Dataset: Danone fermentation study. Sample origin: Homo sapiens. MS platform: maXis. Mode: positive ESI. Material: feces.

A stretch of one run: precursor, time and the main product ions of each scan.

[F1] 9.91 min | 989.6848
(81.030; 4.3), (117.090; 2.8), (157.120; 4.2), (175.130; 3.5), (233.182; 3.2), (337.100; 3.2), (621.419; 3.7), (737.483; 3.9),
(795.540; 5.5), (959.620; 5.2), (961.171; 5.4), (979.206; 3.3), (986.204; 8.9), (986.620; 2.9), (986.689; 6.4), (987.207; 13.9),
(987.707; 15.6), (989.689; 100.0)

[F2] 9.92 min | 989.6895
(99.082; 2.5), (117.089; 3.0), (175.132; 2.6), (331.220; 2.3), (337.102; 3.7), (445.274; 2.2), (505.337; 2.1), (795.460; 2.3),
(959.645; 3.2), (960.673; 4.0), (961.646; 3.2), (986.191; 5.1), (986.694; 6.8), (987.139; 2.2), (987.207; 13.0), (987.304; 3.2),
(987.705; 14.8), (989.692; 100.0)

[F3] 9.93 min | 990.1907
(99.081; 2.3), (101.095; 1.8), (117.091; 4.2), (175.130; 2.5), (365.135; 2.1), (389.250; 2.1), (679.455; 3.3), (795.549; 3.6),
(960.672; 3.6), (961.673; 3.2), (986.199; 6.6), (986.701; 8.1), (987.213; 24.8), (987.712; 19.1), (988.218; 11.7), (988.587; 2.2),
(988.679; 38.8), (990.192; 100.0)

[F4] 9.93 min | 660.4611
(81.028; 19.6), (115.073; 19.4), (117.089; 25.7), (157.127; 20.7), (175.127; 18.0), (215.151; 23.6), (244.169; 20.9), (389.257; 33.6),
(438.303; 22.3), (447.300; 22.7), (467.308; 28.6), (503.309; 22.3), (505.335; 22.3), (657.364; 21.2), (657.445; 67.8), (657.774; 100.0),
(658.110; 80.4), (658.507; 22.3)

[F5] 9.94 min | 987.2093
(87.047; 20.6), (99.081; 13.8), (115.076; 18.2), (157.127; 18.2), (505.328; 14.8), (562.353; 14.3), (677.459; 12.5), (679.458; 35.4),
(737.506; 28.1), (738.510; 15.6), (764.570; 13.5), (853.571; 12.5), (901.577; 11.7), (902.613; 11.7), (911.639; 25.3), (983.727; 12.2),
(985.211; 15.6), (987.213; 100.0)

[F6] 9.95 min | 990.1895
(99.080; 1.9), (157.122; 1.9), (175.130; 2.2), (371.241; 1.9), (447.279; 1.8), (679.466; 2.4), (737.496; 2.0), (795.546; 2.6),
(853.581; 4.3), (961.162; 1.9), (969.669; 2.3), (986.195; 3.5), (986.698; 3.7), (987.206; 16.4), (987.706; 15.3), (988.216; 9.7),
(988.679; 30.0), (990.191; 100.0)

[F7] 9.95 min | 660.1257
(99.078; 25.5), (115.074; 21.5), (117.090; 23.3), (175.133; 19.7), (186.123; 28.4), (233.178; 21.7), (247.831; 17.5), (437.787; 24.2),
(438.282; 22.4), (445.280; 19.7), (447.294; 19.5), (561.366; 22.2), (563.384; 21.5), (621.419; 17.3), (632.434; 19.1), (657.437; 49.4),
(657.772; 100.0), (658.108; 47.2)

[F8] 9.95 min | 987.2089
(87.043; 14.3), (117.090; 16.8), (175.131; 11.8), (331.214; 22.6), (389.258; 15.1), (505.333; 20.3), (563.376; 19.0), (621.413; 15.5),
(679.467; 18.4), (737.503; 29.0), (784.884; 11.8), (795.550; 25.9), (853.583; 22.4), (911.625; 23.0), (969.674; 17.0), (985.207; 13.1),
(985.258; 18.0), (987.218; 100.0)

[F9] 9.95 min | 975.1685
(87.045; 8.9), (101.094; 6.0), (117.088; 10.3), (175.134; 14.1), (186.118; 6.9), (206.139; 5.7), (233.173; 12.0), (244.168; 10.1),
(389.259; 7.5), (563.891; 5.6), (564.379; 5.4), (679.465; 9.0), (795.531; 6.7), (951.669; 13.8), (972.197; 10.7), (972.708; 8.4),
(973.190; 18.7), (975.164; 100.0)

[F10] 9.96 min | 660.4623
(81.030; 21.6), (99.082; 19.3), (117.092; 56.0), (175.131; 23.8), (215.143; 18.7), (233.173; 19.6), (267.180; 24.9), (272.178; 20.3),
(273.184; 20.6), (302.210; 22.2), (331.232; 20.3), (445.268; 22.5), (447.294; 27.5), (505.336; 25.8), (657.437; 61.7), (657.775; 100.0),
(658.107; 49.0), (658.445; 37.0)

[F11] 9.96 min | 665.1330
(87.043; 38.8), (99.078; 48.8), (117.090; 100.0), (175.132; 67.1), (233.175; 39.8), (267.174; 52.6), (305.871; 45.5), (325.213; 36.7),
(389.246; 66.7), (409.266; 45.7), (445.279; 36.7), (447.286; 69.0), (467.305; 40.0), (496.331; 36.2), (505.341; 38.6), (563.367; 49.8),
(621.421; 58.3), (665.126; 46.7)

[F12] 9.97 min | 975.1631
(99.081; 14.7), (117.090; 22.3), (157.121; 8.3), (186.125; 11.2), (429.289; 9.5), (505.338; 10.3), (679.460; 10.4), (737.513; 9.0),
(795.534; 8.8), (853.583; 8.7), (854.596; 9.4), (951.635; 11.1), (952.152; 12.1), (972.183; 9.8), (972.685; 21.2), (973.202; 9.1),
(973.656; 9.9), (975.162; 100.0)

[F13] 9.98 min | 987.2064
(117.090; 15.8), (175.130; 11.0), (387.231; 9.0), (389.258; 10.3), (447.302; 12.2), (505.332; 17.2), (622.426; 18.0), (677.451; 9.2),
(679.462; 13.7), (737.500; 9.4), (738.498; 11.5), (795.538; 19.4), (853.582; 20.7), (854.582; 8.9), (911.604; 8.7), (979.201; 10.3),
(984.734; 12.1), (987.204; 100.0)

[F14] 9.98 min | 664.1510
(87.045; 59.8), (99.081; 72.3), (101.096; 44.7), (117.091; 100.0), (175.132; 66.5), (186.123; 69.5), (215.144; 49.1), (233.175; 40.8),
(247.829; 97.6), (267.175; 56.5), (286.859; 49.1), (325.217; 41.6), (389.252; 42.6), (438.288; 47.5), (447.293; 93.3), (505.334; 42.4),
(563.375; 64.5), (621.420; 46.7)

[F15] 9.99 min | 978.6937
(87.046; 20.9), (101.095; 15.9), (117.092; 31.2), (175.133; 28.5), (244.165; 27.7), (273.184; 21.9), (291.216; 13.6), (389.259; 15.0),
(505.337; 20.0), (679.464; 15.2), (737.510; 21.8), (738.504; 15.2), (795.535; 23.2), (853.593; 14.7), (974.661; 90.7), (975.169; 100.0),
(975.669; 77.7), (976.173; 43.8)

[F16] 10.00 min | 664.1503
(81.031; 62.1), (117.091; 100.0), (175.133; 54.4), (186.125; 67.8), (215.144; 66.8), (233.175; 58.5), (244.166; 48.1), (247.825; 48.2),
(267.179; 69.4), (325.217; 58.5), (380.245; 51.1), (389.254; 56.2), (409.267; 57.2), (438.291; 86.7), (447.293; 61.1), (467.306; 67.2),
(505.338; 56.1), (621.419; 56.2)

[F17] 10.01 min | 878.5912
(99.082; 5.2), (215.141; 6.2), (343.209; 5.6), (438.288; 6.4), (800.540; 6.0), (827.086; 5.1), (855.592; 10.1), (856.107; 7.8),
(874.094; 6.0), (875.105; 6.3), (875.167; 6.4), (875.608; 7.6), (875.686; 11.1), (876.132; 25.6), (876.619; 28.7), (876.706; 11.7),
(876.914; 5.5), (878.594; 100.0)

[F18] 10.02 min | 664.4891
(87.042; 59.9), (117.091; 85.7), (175.133; 77.9), (186.126; 82.3), (244.166; 61.1), (247.830; 88.0), (267.178; 100.0), (305.874; 74.8),
(380.248; 78.4), (389.252; 79.6), (409.267; 68.7), (438.288; 94.7), (447.295; 89.9), (467.311; 78.6), (496.330; 62.4), (505.341; 73.3),
(563.380; 79.2), (621.416; 100.0)

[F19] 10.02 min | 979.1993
(87.044; 24.8), (99.080; 41.6), (117.092; 40.3), (157.122; 29.4), (175.132; 38.3), (215.147; 27.0), (233.174; 27.9), (273.186; 32.7),
(389.261; 25.7), (505.342; 22.8), (563.389; 24.7), (737.502; 26.2), (853.587; 23.8), (854.589; 21.0), (911.635; 30.9), (974.672; 29.4),
(975.169; 100.0), (975.673; 75.1)

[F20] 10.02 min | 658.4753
(117.090; 95.1), (175.133; 100.0), (186.125; 63.2), (215.148; 57.4), (244.167; 81.6), (247.831; 71.5), (248.165; 50.9), (267.178; 88.0),
(302.208; 54.9), (351.226; 47.2), (380.249; 59.5), (389.249; 79.8), (409.270; 52.8), (438.283; 98.5), (447.292; 45.7), (467.312; 52.2),
(505.334; 60.7), (554.374; 59.5)

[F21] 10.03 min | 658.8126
(81.032; 65.6), (115.076; 46.7), (117.090; 76.3), (175.132; 64.5), (186.125; 48.7), (247.829; 100.0), (248.165; 52.9), (267.178; 84.1),
(380.245; 45.3), (389.254; 44.4), (409.265; 67.4), (409.769; 40.6), (438.290; 69.2), (447.294; 59.6), (467.311; 84.1), (496.332; 44.0),
(505.339; 46.2), (563.374; 54.7)

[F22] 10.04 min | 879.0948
(87.043; 5.7), (117.089; 8.2), (157.119; 7.5), (217.105; 5.2), (337.101; 8.9), (671.458; 5.1), (759.552; 6.8), (849.609; 5.7),
(855.592; 9.5), (856.083; 7.8), (864.921; 5.1), (875.623; 5.8), (875.692; 10.2), (876.121; 29.8), (876.619; 23.1), (876.690; 16.2),
(877.120; 10.5), (879.098; 100.0)

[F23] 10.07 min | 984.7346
(87.045; 79.3), (99.080; 55.4), (117.090; 47.7), (175.135; 41.6), (389.254; 35.2), (447.291; 57.4), (505.334; 62.5), (563.374; 48.4),
(621.418; 53.7), (679.457; 100.0), (680.464; 36.5), (737.508; 97.0), (738.495; 39.2), (795.544; 95.3), (853.586; 53.3), (911.621; 54.2),
(912.628; 33.7), (966.157; 44.6)

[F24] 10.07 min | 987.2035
(87.044; 16.8), (117.090; 9.6), (389.253; 9.5), (447.296; 6.4), (505.332; 11.8), (563.382; 12.6), (621.414; 9.9), (622.416; 6.7),
(679.457; 13.3), (737.503; 15.7), (795.541; 11.4), (853.582; 11.0), (911.626; 9.8), (966.161; 10.7), (969.668; 6.7), (984.731; 13.1),
(985.236; 12.2), (987.206; 100.0)

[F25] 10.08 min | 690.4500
(243.187; 9.1), (337.098; 13.0), (378.343; 7.6), (408.295; 8.7), (525.292; 7.8), (667.282; 8.3), (667.456; 74.3), (667.789; 100.0),
(668.125; 36.6), (668.458; 27.9), (668.794; 15.1), (686.427; 7.3), (686.459; 9.2), (686.807; 45.3), (687.139; 52.1), (687.462; 28.6),
(687.586; 7.5), (687.799; 13.9)

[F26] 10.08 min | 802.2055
(87.044; 67.9), (101.072; 17.8), (157.104; 14.8), (203.127; 14.3), (204.123; 20.5), (337.106; 17.3), (667.789; 13.3), (783.551; 29.6),
(783.870; 19.5), (784.201; 23.6), (784.540; 18.6), (798.645; 14.5), (798.894; 16.5), (799.534; 19.3), (799.705; 20.3), (800.021; 15.8),
(800.549; 62.1), (802.208; 100.0)

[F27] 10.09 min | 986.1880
(87.044; 43.7), (99.077; 21.0), (117.092; 45.8), (389.254; 32.7), (447.294; 37.7), (505.339; 33.3), (563.377; 59.5), (621.415; 55.6),
(679.457; 46.6), (680.468; 33.5), (737.499; 43.8), (795.541; 52.1), (853.588; 31.2), (854.585; 27.9), (911.622; 37.7), (966.162; 32.7),
(966.668; 21.6), (986.188; 100.0)

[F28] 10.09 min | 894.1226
(87.046; 6.1), (203.133; 8.4), (371.233; 5.6), (391.876; 5.9), (488.327; 5.2), (583.434; 5.4), (667.451; 10.5), (667.805; 8.2),
(783.879; 8.0), (784.206; 5.4), (784.538; 6.2), (815.093; 8.6), (841.587; 9.0), (841.910; 14.3), (891.147; 12.2), (891.662; 13.0),
(892.151; 11.9), (894.120; 100.0)

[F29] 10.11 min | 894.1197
(75.045; 7.1), (87.044; 9.7), (117.096; 9.2), (293.197; 6.3), (337.096; 9.7), (583.406; 6.3), (735.465; 6.3), (783.877; 9.4),
(840.259; 9.7), (841.914; 13.9), (842.254; 14.8), (842.598; 7.5), (890.584; 6.5), (890.656; 8.0), (890.961; 8.0), (891.163; 15.0),
(891.681; 13.8), (894.124; 100.0)

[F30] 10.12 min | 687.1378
(117.093; 12.7), (176.141; 5.9), (185.120; 8.3), (247.826; 5.2), (350.712; 5.4), (403.247; 5.6), (445.277; 6.2), (667.456; 32.8),
(667.796; 45.4), (668.131; 9.7), (668.443; 5.4), (683.638; 5.3), (683.969; 7.0), (684.802; 12.1), (685.148; 12.0), (685.440; 79.1),
(685.580; 9.7), (687.137; 100.0)

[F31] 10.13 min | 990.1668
(87.043; 9.4), (99.081; 8.4), (447.291; 8.2), (505.337; 12.1), (563.380; 12.1), (621.418; 13.9), (679.461; 18.8), (737.501; 16.2),
(795.545; 21.1), (853.595; 10.6), (965.662; 8.2), (966.169; 11.4), (986.185; 12.7), (986.699; 15.2), (987.207; 64.6), (987.712; 72.2),
(988.215; 44.4), (988.665; 100.0)

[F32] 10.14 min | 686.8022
(117.090; 5.0), (267.173; 4.6), (364.253; 5.2), (380.247; 4.6), (421.964; 4.6), (467.315; 5.8), (487.325; 4.7), (563.380; 4.4),
(620.423; 4.6), (667.456; 16.0), (667.791; 21.2), (668.127; 7.6), (668.456; 9.6), (677.443; 4.5), (679.464; 8.5), (684.811; 7.7),
(685.154; 5.7), (686.802; 100.0)

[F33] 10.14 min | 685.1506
(117.085; 84.0), (145.090; 49.6), (175.130; 45.6), (233.185; 63.2), (247.831; 84.8), (273.187; 86.4), (337.099; 50.4), (365.131; 66.4),
(366.140; 59.2), (438.290; 43.2), (496.339; 48.0), (621.425; 59.2), (643.452; 60.8), (667.467; 71.2), (667.787; 100.0), (679.466; 60.0),
(680.142; 53.6), (685.141; 90.4)

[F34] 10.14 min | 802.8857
(81.032; 8.6), (87.042; 17.3), (101.073; 9.3), (117.091; 8.0), (175.135; 17.1), (496.335; 7.3), (783.546; 10.4), (783.893; 11.9),
(784.204; 9.8), (795.543; 11.3), (799.245; 8.9), (799.524; 10.9), (799.905; 13.1), (800.546; 20.5), (800.886; 35.3), (801.009; 11.1),
(801.223; 38.1), (802.885; 100.0)

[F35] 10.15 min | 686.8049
(87.045; 4.1), (101.097; 3.3), (117.090; 4.7), (186.126; 7.2), (215.146; 4.5), (247.832; 4.0), (273.186; 3.7), (305.203; 3.3),
(389.244; 3.9), (408.265; 3.9), (445.272; 3.7), (621.414; 4.6), (667.448; 11.8), (667.796; 8.1), (668.120; 6.0), (684.489; 6.6),
(685.155; 5.6), (686.802; 100.0)

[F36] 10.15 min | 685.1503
(87.043; 49.1), (117.091; 94.7), (175.133; 40.8), (186.116; 32.0), (233.178; 63.3), (267.176; 36.7), (305.872; 85.2), (337.117; 32.0),
(366.143; 48.5), (383.253; 33.7), (389.255; 73.3), (505.339; 31.4), (554.367; 30.2), (563.361; 53.8), (662.614; 31.4), (667.451; 56.2),
(667.790; 100.0), (682.600; 39.0)

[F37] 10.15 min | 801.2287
(81.031; 61.9), (117.093; 36.1), (175.135; 37.4), (563.378; 32.9), (783.536; 71.0), (783.874; 92.3), (784.556; 47.1), (787.220; 46.5),
(795.543; 34.8), (797.537; 52.3), (797.613; 43.9), (798.222; 34.2), (798.559; 33.6), (798.915; 35.5), (799.239; 60.6), (799.528; 46.5),
(799.586; 52.9), (801.217; 100.0)

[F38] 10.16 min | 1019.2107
(94.951; 6.1), (447.290; 4.9), (679.441; 5.0), (735.487; 5.5), (853.606; 6.7), (989.194; 5.6), (989.694; 14.9), (990.190; 9.2),
(990.687; 16.8), (1015.217; 5.6), (1015.707; 11.5), (1016.164; 7.2), (1016.221; 21.2), (1016.639; 5.6), (1016.747; 15.2), (1017.237; 14.0),
(1017.690; 71.6), (1019.209; 100.0)

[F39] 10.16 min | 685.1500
(81.032; 42.1), (99.081; 56.9), (117.090; 75.8), (215.146; 43.2), (233.172; 50.0), (267.177; 45.8), (273.188; 39.0), (365.131; 42.6),
(387.236; 50.5), (438.291; 62.1), (447.288; 47.4), (563.387; 41.6), (621.412; 39.5), (667.462; 52.1), (679.467; 81.1), (682.573; 46.3),
(683.492; 42.6), (685.155; 100.0)

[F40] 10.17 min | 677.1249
(117.092; 4.0), (337.104; 60.1), (338.108; 7.6), (365.135; 100.0), (366.134; 17.3), (675.457; 5.6), (677.127; 21.4)

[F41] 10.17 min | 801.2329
(81.033; 34.4), (87.043; 100.0), (175.137; 38.5), (200.119; 24.6), (229.151; 24.6), (291.216; 26.7), (475.283; 34.4), (516.337; 26.7),
(679.458; 47.7), (749.130; 29.2), (784.235; 28.2), (787.187; 34.9), (787.533; 32.8), (797.562; 25.1), (798.609; 29.2), (799.527; 62.1),
(799.631; 47.7), (801.232; 85.6)

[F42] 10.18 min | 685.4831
(87.044; 35.1), (117.091; 100.0), (200.119; 31.3), (215.143; 47.9), (235.161; 40.0), (248.169; 48.3), (305.866; 33.9), (331.229; 39.3),
(371.244; 41.5), (387.235; 31.3), (447.290; 38.5), (487.330; 31.3), (505.332; 57.0), (563.371; 35.5), (622.422; 43.0), (667.457; 41.1),
(679.456; 32.4), (683.127; 34.3)

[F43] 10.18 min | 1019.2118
(87.041; 4.1), (447.294; 4.5), (561.348; 2.4), (622.427; 3.4), (679.466; 4.0), (738.508; 2.7), (966.167; 2.5), (989.686; 3.6),
(990.175; 4.6), (1015.211; 6.7), (1015.686; 2.9), (1015.744; 6.2), (1016.227; 10.1), (1016.732; 7.4), (1017.240; 4.0), (1017.589; 2.8),
(1017.692; 45.3), (1019.208; 100.0)

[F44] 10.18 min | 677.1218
(247.830; 4.8), (337.102; 48.4), (338.106; 7.1), (365.135; 100.0), (366.138; 21.4), (675.440; 5.2), (677.120; 23.4)

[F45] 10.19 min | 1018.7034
(87.043; 4.1), (99.080; 2.7), (175.136; 2.0), (203.131; 2.6), (331.233; 1.9), (563.379; 1.8), (621.425; 3.2), (679.450; 2.5),
(853.603; 3.0), (911.620; 1.8), (931.626; 2.1), (990.181; 1.9), (1015.205; 7.4), (1015.621; 2.3), (1015.708; 11.3), (1016.232; 15.8),
(1016.731; 14.8), (1018.704; 100.0)

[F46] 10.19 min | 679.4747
(117.091; 6.7), (157.119; 4.7), (337.102; 53.3), (338.103; 6.9), (365.135; 100.0), (366.137; 16.6), (438.289; 4.4), (447.293; 4.7),
(676.784; 14.4), (677.121; 14.9), (677.410; 23.6), (677.452; 17.4), (677.785; 4.2)

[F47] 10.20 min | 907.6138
(87.044; 6.0), (157.119; 13.6), (233.186; 5.7), (295.195; 5.4), (372.234; 7.1), (411.287; 5.3), (703.516; 5.6), (703.624; 6.3),
(856.082; 8.6), (884.620; 11.8), (885.062; 7.2), (885.114; 13.6), (903.652; 12.5), (904.615; 9.5), (905.145; 26.5), (905.624; 12.4),
(905.706; 6.8), (907.614; 100.0)

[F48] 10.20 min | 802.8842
(81.028; 6.9), (87.044; 20.3), (99.080; 7.2), (117.091; 12.1), (175.129; 8.3), (200.120; 11.8), (331.230; 6.7), (447.293; 7.6),
(452.271; 6.5), (496.325; 6.6), (784.906; 7.4), (799.584; 8.6), (799.906; 10.7), (800.524; 8.6), (800.574; 8.0), (800.892; 26.0),
(801.224; 32.4), (802.875; 100.0)

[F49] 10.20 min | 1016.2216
(87.045; 41.7), (99.080; 24.7), (117.087; 16.7), (175.130; 17.6), (186.129; 19.4), (563.365; 18.5), (621.414; 31.2), (631.401; 17.3),
(679.461; 19.1), (737.479; 18.2), (737.505; 21.9), (795.549; 17.9), (853.581; 17.3), (854.594; 17.0), (911.630; 19.4), (969.712; 17.9),
(995.165; 20.1), (1016.216; 100.0)

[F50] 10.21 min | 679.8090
(186.125; 4.1), (273.193; 4.6), (337.105; 47.2), (338.106; 8.4), (365.136; 100.0), (366.139; 21.3), (466.298; 4.5), (621.423; 4.3),
(663.452; 4.4), (676.786; 16.2), (677.119; 20.2), (677.414; 17.5), (677.787; 6.1)

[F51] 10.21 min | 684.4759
(81.029; 41.6), (87.044; 45.0), (99.080; 49.7), (117.091; 100.0), (175.132; 33.2), (186.120; 35.0), (215.143; 43.9), (247.828; 36.1),
(267.173; 74.2), (325.219; 49.2), (366.138; 46.9), (389.247; 45.3), (438.282; 48.4), (447.289; 41.6), (505.336; 39.7), (621.417; 60.3),
(679.467; 47.1), (684.481; 48.4)

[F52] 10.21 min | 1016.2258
(87.044; 29.6), (117.090; 15.5), (445.275; 12.8), (505.344; 11.1), (621.414; 18.4), (622.410; 12.6), (679.460; 19.5), (680.470; 16.4),
(719.492; 12.4), (737.505; 13.3), (912.622; 15.0), (994.685; 19.5), (995.158; 14.6), (995.674; 15.5), (1012.726; 19.3), (1013.732; 19.9),
(1014.228; 12.2), (1016.222; 100.0)

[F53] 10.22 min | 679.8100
(81.031; 5.0), (117.092; 10.1), (175.134; 6.5), (247.830; 6.1), (267.177; 9.8), (273.186; 5.0), (302.210; 5.8), (337.105; 48.2),
(338.107; 8.6), (365.136; 100.0), (366.138; 26.8), (389.247; 7.1), (409.264; 4.4), (438.288; 8.4), (663.451; 4.4), (676.782; 21.6),
(677.123; 12.7), (677.409; 15.6)

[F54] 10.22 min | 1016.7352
(87.045; 54.0), (117.093; 19.6), (157.121; 14.3), (255.159; 13.9), (563.380; 14.5), (679.463; 23.2), (680.460; 17.0), (737.506; 21.5),
(795.544; 23.0), (796.543; 15.9), (853.578; 16.7), (994.671; 18.7), (1012.736; 13.6), (1013.726; 16.5), (1014.270; 19.4), (1014.753; 12.9),
(1015.194; 52.9), (1016.738; 100.0)

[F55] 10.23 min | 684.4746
(81.031; 62.5), (87.044; 88.0), (99.080; 68.5), (117.091; 100.0), (215.147; 51.4), (233.175; 56.2), (247.832; 96.7), (305.873; 57.7),
(380.246; 48.3), (387.233; 49.9), (389.258; 49.9), (409.266; 75.1), (438.288; 57.1), (467.308; 58.8), (563.380; 69.1), (621.420; 87.4),
(679.463; 81.7), (680.477; 49.9)

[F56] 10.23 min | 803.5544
(81.033; 10.7), (117.091; 17.7), (302.209; 11.0), (438.293; 15.6), (467.306; 9.5), (670.477; 9.5), (783.887; 8.6), (784.202; 9.0),
(784.547; 11.7), (795.547; 14.7), (799.902; 14.1), (800.541; 29.4), (800.888; 39.8), (801.226; 39.0), (801.566; 47.4), (801.900; 33.8),
(802.032; 8.9), (803.558; 100.0)

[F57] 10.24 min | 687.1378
(81.031; 2.5), (87.043; 3.0), (99.079; 1.8), (117.090; 3.8), (175.132; 1.9), (247.829; 2.7), (267.176; 2.9), (305.872; 2.7),
(467.307; 2.4), (496.333; 1.8), (505.335; 1.9), (563.375; 2.6), (621.420; 2.2), (679.466; 4.7), (685.150; 5.5), (685.435; 8.2),
(685.483; 5.2), (687.137; 100.0)

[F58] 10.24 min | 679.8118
(87.043; 8.0), (117.090; 11.9), (175.134; 7.8), (186.128; 4.9), (337.105; 48.1), (338.109; 6.3), (365.137; 100.0), (366.139; 23.6),
(409.277; 5.3), (438.295; 9.6), (447.294; 5.1), (467.317; 5.0), (496.331; 6.0), (621.422; 5.8), (676.789; 10.6), (677.119; 12.2),
(677.410; 14.8), (677.784; 4.8)

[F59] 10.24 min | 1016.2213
(87.043; 25.7), (117.089; 11.7), (447.298; 21.3), (505.333; 28.0), (563.375; 15.0), (621.419; 11.4), (679.464; 18.1), (737.495; 13.1),
(738.498; 12.7), (795.539; 19.5), (853.595; 12.8), (911.638; 15.3), (994.677; 25.1), (995.197; 15.1), (1012.731; 22.1), (1014.242; 11.6),
(1014.288; 14.6), (1016.230; 100.0)

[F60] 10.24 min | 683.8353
(99.080; 40.1), (117.091; 68.0), (175.132; 100.0), (215.147; 57.5), (233.178; 44.5), (267.176; 41.7), (338.110; 68.0), (365.135; 72.6),
(366.139; 82.2), (389.252; 52.4), (409.268; 50.2), (447.292; 64.0), (467.313; 57.7), (467.809; 40.4), (505.339; 43.4), (525.349; 43.2),
(621.418; 91.7), (679.462; 97.8)

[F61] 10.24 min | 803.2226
(87.044; 14.6), (99.083; 7.5), (117.090; 8.6), (200.122; 6.2), (215.159; 5.7), (233.170; 4.5), (505.332; 4.6), (749.537; 4.5),
(784.206; 5.0), (795.551; 4.6), (799.577; 5.3), (800.549; 20.3), (800.674; 7.3), (800.892; 25.5), (801.070; 5.3), (801.224; 20.4),
(801.569; 29.7), (803.215; 100.0)

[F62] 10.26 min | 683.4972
(81.031; 64.8), (99.080; 63.5), (117.090; 100.0), (175.133; 62.4), (247.833; 57.7), (267.175; 66.1), (325.223; 50.2), (365.135; 64.4),
(366.142; 99.5), (389.254; 68.3), (447.296; 64.6), (467.314; 50.5), (496.332; 56.0), (505.328; 58.4), (563.381; 54.9), (621.422; 69.1),
(663.451; 75.0), (679.466; 84.1)

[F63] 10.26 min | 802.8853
(87.042; 5.6), (117.089; 4.2), (157.119; 4.6), (175.134; 4.6), (273.185; 4.2), (505.327; 4.0), (525.351; 3.6), (687.137; 4.0),
(783.902; 3.8), (784.214; 3.8), (795.555; 3.7), (799.212; 4.3), (799.917; 4.6), (800.079; 4.0), (800.555; 16.4), (800.889; 12.4),
(801.238; 16.6), (802.883; 100.0)

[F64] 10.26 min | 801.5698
(87.045; 27.9), (117.091; 27.9), (203.126; 15.5), (277.184; 16.1), (305.875; 22.9), (371.789; 14.7), (496.836; 17.6), (505.321; 17.6),
(686.771; 17.0), (704.988; 17.3), (783.537; 26.1), (783.908; 17.6), (795.547; 15.2), (798.914; 20.5), (799.233; 16.1), (799.538; 24.3),
(799.598; 30.2), (801.569; 100.0)

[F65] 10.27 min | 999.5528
(337.104; 100.0), (338.107; 20.1), (339.111; 4.2), (685.434; 18.7), (686.441; 8.3)

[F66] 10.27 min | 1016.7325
(87.043; 28.0), (117.090; 14.9), (175.132; 21.2), (389.253; 12.3), (447.289; 13.4), (505.335; 15.6), (563.374; 13.4), (621.418; 22.1),
(679.464; 18.9), (737.499; 26.4), (795.554; 17.2), (911.625; 12.4), (994.679; 13.0), (995.182; 17.2), (995.682; 20.5), (1014.256; 15.2),
(1015.205; 65.6), (1016.733; 100.0)

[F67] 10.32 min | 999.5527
(337.105; 100.0), (338.108; 18.0), (685.437; 16.3), (686.441; 5.9)

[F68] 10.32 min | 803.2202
(87.044; 4.6), (117.092; 4.6), (175.129; 5.4), (447.288; 7.9), (467.299; 4.0), (554.369; 4.7), (679.489; 3.7), (737.513; 3.7),
(784.547; 4.8), (795.561; 8.0), (799.525; 3.9), (799.668; 3.8), (799.923; 6.6), (800.569; 12.2), (800.886; 6.1), (801.231; 12.9),
(801.576; 14.9), (803.225; 100.0)

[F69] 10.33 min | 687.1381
(679.471; 3.3), (685.153; 4.3), (685.438; 73.5), (687.140; 100.0)

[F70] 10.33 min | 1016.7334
(87.044; 25.5), (99.080; 9.3), (117.089; 13.1), (175.135; 11.3), (505.343; 13.0), (563.373; 19.1), (621.420; 13.2), (679.459; 17.3),
(737.502; 12.7), (795.546; 24.3), (796.551; 9.1), (853.583; 17.2), (911.625; 15.7), (969.674; 10.0), (995.191; 10.8), (1014.258; 15.3),
(1015.188; 18.8), (1016.734; 100.0)

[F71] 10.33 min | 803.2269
(81.032; 6.3), (87.045; 5.8), (101.095; 4.1), (117.092; 4.4), (325.213; 5.0), (331.210; 5.0), (583.402; 3.7), (612.925; 3.7),
(621.417; 3.9), (686.802; 4.3), (797.537; 3.7), (800.553; 10.9), (800.622; 3.3), (800.879; 7.5), (801.161; 3.4), (801.223; 12.6),
(801.576; 19.8), (803.223; 100.0)

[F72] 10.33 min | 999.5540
(337.105; 100.0), (338.109; 22.8), (685.435; 17.2), (686.444; 4.1)

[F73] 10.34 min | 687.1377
(117.091; 2.8), (186.124; 2.2), (447.295; 2.2), (679.465; 2.8), (685.155; 4.0), (685.438; 52.9), (687.139; 100.0)

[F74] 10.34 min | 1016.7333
(87.044; 19.5), (175.133; 15.1), (203.128; 9.7), (389.254; 10.0), (505.338; 16.2), (563.382; 18.9), (564.380; 9.9), (621.419; 36.4),
(679.461; 28.7), (680.465; 11.9), (737.503; 31.9), (738.509; 9.8), (795.539; 29.5), (853.585; 19.1), (911.634; 18.9), (1014.244; 10.2),
(1015.196; 11.4), (1016.734; 100.0)
